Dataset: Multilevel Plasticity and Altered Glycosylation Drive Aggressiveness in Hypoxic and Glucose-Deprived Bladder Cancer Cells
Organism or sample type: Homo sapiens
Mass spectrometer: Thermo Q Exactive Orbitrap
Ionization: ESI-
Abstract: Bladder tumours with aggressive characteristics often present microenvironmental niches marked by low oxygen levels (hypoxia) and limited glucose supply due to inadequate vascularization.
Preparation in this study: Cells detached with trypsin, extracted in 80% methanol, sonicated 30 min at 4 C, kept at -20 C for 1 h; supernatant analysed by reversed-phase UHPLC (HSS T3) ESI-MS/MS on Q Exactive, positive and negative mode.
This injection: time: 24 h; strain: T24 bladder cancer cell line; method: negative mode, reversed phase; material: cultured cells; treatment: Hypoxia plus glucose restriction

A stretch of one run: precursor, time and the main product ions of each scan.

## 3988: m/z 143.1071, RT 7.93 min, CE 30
143.1075/1000,
79.9561/624,
118.2849/101,
57.9746/96,
58.1763/89

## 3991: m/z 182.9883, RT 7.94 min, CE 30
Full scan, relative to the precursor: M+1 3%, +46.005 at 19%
112.9847/1000,
68.9945/597,
57.9744/46

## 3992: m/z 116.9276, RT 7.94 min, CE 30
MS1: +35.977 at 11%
116.9277/1000,
99.9247/281,
66.0084/55,
73.0284/39,
100.9253/13

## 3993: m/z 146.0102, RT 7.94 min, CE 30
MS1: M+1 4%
61.9871/1000,
102.9224/56,
101.9509/54,
87.9242/54,
102.9479/36

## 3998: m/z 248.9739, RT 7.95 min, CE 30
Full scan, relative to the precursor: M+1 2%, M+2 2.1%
248.9747/1000,
165.1572/950,
165.1687/898,
161.0913/741,
208.0226/649

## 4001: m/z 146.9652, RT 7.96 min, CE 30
61.9871/1000,
87.9241/49,
102.9478/41,
118.9655/36

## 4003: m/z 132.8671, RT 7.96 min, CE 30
132.8671/1000,
68.9946/480,
112.9847/164,
61.9872/22,
63.9911/21,
106.0401/12,
78.0386/11,
127.0825/11

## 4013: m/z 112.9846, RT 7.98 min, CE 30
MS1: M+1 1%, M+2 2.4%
68.9946/1000,
112.9848/34

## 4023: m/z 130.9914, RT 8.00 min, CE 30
61.9872/1000

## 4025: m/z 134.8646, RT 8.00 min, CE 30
134.8647/1000,
129.2300/11,
52.9818/8

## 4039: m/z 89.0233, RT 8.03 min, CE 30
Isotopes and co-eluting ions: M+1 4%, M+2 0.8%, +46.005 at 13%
89.0233/1000,
84.0883/33,
71.0127/30,
50.0629/26

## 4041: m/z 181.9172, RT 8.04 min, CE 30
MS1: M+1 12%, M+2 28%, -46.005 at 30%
112.9847/1000,
68.9946/513,
61.9872/40,
153.9219/25

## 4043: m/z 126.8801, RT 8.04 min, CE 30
126.8802/1000,
108.0938/127,
92.9120/115,
83.0415/98

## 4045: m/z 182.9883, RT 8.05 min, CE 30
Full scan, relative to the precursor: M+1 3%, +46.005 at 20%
112.9847/1000,
68.9945/612,
57.9744/31

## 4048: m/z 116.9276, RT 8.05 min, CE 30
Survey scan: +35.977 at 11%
116.9277/1000,
99.9248/265,
66.0085/56,
73.0282/21,
59.0125/18,
90.0084/13,
100.9249/12,
102.8811/9

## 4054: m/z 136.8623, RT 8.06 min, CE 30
136.8622/1000,
93.0336/196,
92.9189/177,
108.0209/65,
109.0511/43,
59.9835/30

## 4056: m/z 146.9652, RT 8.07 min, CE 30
61.9871/1000,
87.9241/34,
118.9654/29,
102.9481/26

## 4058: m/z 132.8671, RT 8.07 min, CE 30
132.8671/1000,
68.9946/535,
112.9847/167,
61.9871/19,
115.0031/12,
115.0871/11

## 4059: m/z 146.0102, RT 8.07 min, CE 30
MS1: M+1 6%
61.9871/1000,
102.9224/48,
101.9508/47,
87.9242/40,
118.9656/22,
102.9482/20

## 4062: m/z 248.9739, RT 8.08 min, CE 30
248.9747/1000,
165.1643/640,
137.1249/604,
165.1534/601,
192.9859/588,
141.8668/570,
136.1574/512,
231.9752/496,
162.2114/482,
77.0020/446,
73.9414/438

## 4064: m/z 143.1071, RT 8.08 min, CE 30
143.1075/1000,
79.9561/800,
66.9564/103,
57.9742/90,
90.8699/89,
74.9014/86

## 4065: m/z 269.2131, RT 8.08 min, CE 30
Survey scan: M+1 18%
269.2133/1000,
165.1604/70,
165.2131/34,
265.1543/30,
63.0068/24

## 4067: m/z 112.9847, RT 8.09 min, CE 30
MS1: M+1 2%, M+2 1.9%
68.9945/1000,
112.9847/29

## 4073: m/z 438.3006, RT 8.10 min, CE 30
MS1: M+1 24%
78.9579/1000,
438.3010/570,
140.0110/332,
165.1651/94,
165.1094/72,
110.0703/60,
74.9721/47

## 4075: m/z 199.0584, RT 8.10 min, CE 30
61.9871/1000,
165.1627/56,
125.8985/33,
57.9743/28,
89.9932/27,
165.1336/24,
108.9336/23

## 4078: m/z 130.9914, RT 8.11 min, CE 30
61.9871/1000

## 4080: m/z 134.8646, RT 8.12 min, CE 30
134.8646/1000,
76.9958/10,
69.9069/10,
95.0430/10

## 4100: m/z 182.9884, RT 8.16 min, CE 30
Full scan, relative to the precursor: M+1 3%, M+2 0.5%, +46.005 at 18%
112.9847/1000,
68.9946/568,
57.9744/28

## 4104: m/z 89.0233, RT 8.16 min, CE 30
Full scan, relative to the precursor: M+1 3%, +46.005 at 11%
89.0233/1000,
71.0126/38,
54.0235/29,
74.9446/26

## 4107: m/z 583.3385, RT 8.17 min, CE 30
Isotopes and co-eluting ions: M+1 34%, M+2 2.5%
61.9871/1000,
165.1524/37,
506.4308/32,
165.2080/29

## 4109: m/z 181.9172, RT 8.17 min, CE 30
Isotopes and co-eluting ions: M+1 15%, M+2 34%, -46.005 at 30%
112.9846/1000,
68.9945/549,
61.9871/43,
153.9216/28

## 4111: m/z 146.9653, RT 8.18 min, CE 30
61.9871/1000,
87.9240/25,
102.9480/20

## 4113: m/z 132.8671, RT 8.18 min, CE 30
132.8672/1000,
68.9946/564,
112.9847/226,
61.9870/23

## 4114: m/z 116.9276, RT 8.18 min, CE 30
116.9277/1000,
99.9248/283,
66.0084/54,
90.0085/22,
73.0281/19,
59.0127/13,
100.9250/12,
80.0928/9,
68.0941/8

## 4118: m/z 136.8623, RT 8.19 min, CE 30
136.8621/1000,
93.0336/123,
92.9190/81,
109.0511/76,
65.0133/30,
51.9632/24

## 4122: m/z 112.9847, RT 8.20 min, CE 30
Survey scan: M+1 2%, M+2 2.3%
68.9946/1000,
112.9846/32

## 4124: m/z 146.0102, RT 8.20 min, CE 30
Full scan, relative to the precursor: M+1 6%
61.9871/1000,
102.9224/38,
101.9509/38,
87.9241/29,
118.9653/25

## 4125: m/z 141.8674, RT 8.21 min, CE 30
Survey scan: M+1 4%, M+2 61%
141.8677/1000,
99.9247/470,
98.7818/93,
69.4879/83,
72.7416/77,
60.5534/74,
101.3566/73,
53.4372/73,
80.8169/72,
80.2244/72,
59.6406/63

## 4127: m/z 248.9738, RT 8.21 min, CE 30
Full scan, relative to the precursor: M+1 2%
165.1373/1000,
248.9748/992,
112.9848/688,
146.0683/574,
137.9758/540,
87.1099/396,
61.9376/394

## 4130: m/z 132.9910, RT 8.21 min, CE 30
68.9946/1000,
112.9848/323,
63.9912/32,
61.9869/28

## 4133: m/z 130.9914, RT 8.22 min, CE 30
61.9871/1000

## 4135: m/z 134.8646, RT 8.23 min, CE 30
134.8647/1000,
71.9591/10,
95.1212/9,
57.0548/9

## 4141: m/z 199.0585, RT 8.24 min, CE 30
61.9871/1000,
165.1328/40,
154.8996/34,
192.0306/26,
125.8987/24,
162.8378/23

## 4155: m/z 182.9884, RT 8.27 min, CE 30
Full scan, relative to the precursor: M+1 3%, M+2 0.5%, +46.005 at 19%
112.9846/1000,
68.9945/556,
57.9743/23

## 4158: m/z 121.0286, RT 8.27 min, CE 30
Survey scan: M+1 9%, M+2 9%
121.0287/1000,
61.9870/254,
93.0336/69,
75.8885/38

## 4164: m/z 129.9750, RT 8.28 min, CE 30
61.9871/1000

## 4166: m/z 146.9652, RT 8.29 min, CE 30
61.9871/1000

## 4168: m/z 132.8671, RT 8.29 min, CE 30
132.8671/1000,
68.9946/747,
112.9846/269,
63.9913/47,
61.9869/16

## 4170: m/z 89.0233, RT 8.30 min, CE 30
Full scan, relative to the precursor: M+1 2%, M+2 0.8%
89.0233/1000,
78.4147/34,
73.0367/31,
78.6440/30,
79.4114/30,
85.5907/27,
56.5013/27,
57.9742/25

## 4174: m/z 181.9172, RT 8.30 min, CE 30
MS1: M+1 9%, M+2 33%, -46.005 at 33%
112.9847/1000,
68.9946/595,
61.9872/40,
153.9217/22

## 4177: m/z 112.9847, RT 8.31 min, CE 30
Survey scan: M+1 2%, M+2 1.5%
68.9945/1000,
112.9846/28

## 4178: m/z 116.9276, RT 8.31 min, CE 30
116.9277/1000,
99.9248/252,
66.0085/67,
100.9248/17,
73.0283/17,
90.0085/16,
59.0125/10

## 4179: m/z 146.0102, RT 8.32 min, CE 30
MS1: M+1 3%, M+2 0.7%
61.9871/1000,
101.9509/42,
102.9224/31,
118.9654/23,
87.9243/20

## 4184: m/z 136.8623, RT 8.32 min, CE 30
136.8622/1000,
93.0334/163,
108.0207/159,
92.9187/96,
60.0201/37

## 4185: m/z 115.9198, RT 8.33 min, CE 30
99.9248/1000,
115.9200/731,
71.0488/56

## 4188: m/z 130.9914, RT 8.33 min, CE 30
61.9871/1000

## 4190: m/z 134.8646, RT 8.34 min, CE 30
134.8647/1000,
91.9222/21,
68.0063/11,
65.0130/10

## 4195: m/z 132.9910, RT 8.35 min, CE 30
68.9946/1000,
112.9847/369,
63.9913/36,
61.9870/31

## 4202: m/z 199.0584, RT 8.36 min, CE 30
61.9872/1000,
165.1501/49,
154.8998/47,
185.0180/24,
57.9744/20

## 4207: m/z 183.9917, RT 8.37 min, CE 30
113.9881/1000,
57.9745/931,
112.9846/902,
68.9946/892,
69.9979/276,
165.1533/138,
61.9871/119,
155.9190/89,
90.0084/76,
165.1400/59,
64.0274/56
